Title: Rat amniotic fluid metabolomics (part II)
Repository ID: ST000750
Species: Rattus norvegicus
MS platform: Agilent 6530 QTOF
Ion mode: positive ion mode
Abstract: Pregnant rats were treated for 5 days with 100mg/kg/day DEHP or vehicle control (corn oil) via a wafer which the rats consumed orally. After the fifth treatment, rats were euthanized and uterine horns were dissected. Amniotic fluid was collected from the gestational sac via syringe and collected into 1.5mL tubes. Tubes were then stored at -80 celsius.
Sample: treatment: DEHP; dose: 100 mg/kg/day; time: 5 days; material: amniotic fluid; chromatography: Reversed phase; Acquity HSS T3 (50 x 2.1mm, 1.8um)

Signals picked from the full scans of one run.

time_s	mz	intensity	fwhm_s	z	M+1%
1489	409.756	2.5e3	4	2	53
1489	809.047	2.0e3	5	2	121
1489	847.545	1.9e3	4	2	88
1489	811.591	1.9e3	5	-	-
1490	459.733	2.8e3	8	2	59
1490	836.514	2.4e3	6	1	78
1490	464.748	5.7e3	7	-	-
1490	912.521	2.6e3	7	1	63
1490	146.960	2.6e3	4	-	-
1492	756.584	8.7e3	4	-	-
1492	386.781	5.3e3	5	2	33
1492	214.985	2.5e3	45	-	-
1492	937.502	1.8e3	7	-	-
1492	386.288	8.0e3	5	-	-
1492	733.621	7.5e3	5	-	-
1492	734.606	4.9e3	4	-	-
1492	178.950	2.3e3	30	-	-
1493	411.293	2.3e3	5	-	-
1493	855.637	5.6e3	5	-	-
1493	805.612	3.0e3	4	-	-
1493	819.581	2.6e3	5	2	64
1493	806.600	2.3e3	3	-	-
1493	425.768	2.2e3	3	2	44
1493	828.663	2.1e3	2	-	-
1493	884.565	1.8e3	4	-	-
1494	794.604	8.7e3	6	1	54
1494	416.781	7.4e3	6	2	52
1494	436.304	3.7e3	5	-	-
1494	161.971	2.7e3	8	-	-
1494	924.573	2.4e3	3	-	-
1494	928.743	2.3e3	9	1	53
1494	587.466	2.7e3	6	1	40
1494	836.600	2.4e3	10	-	-
1494	914.545	2.2e3	4	1	52
1495	637.481	4.0e3	5	1	46
1495	750.545	2.9e3	5	1	50
1495	295.195	2.3e3	19	-	-
1495	394.750	2.9e3	5	-	-
1495	272.946	2.5e3	8	-	-
1495	406.174	1.9e3	9	-	-
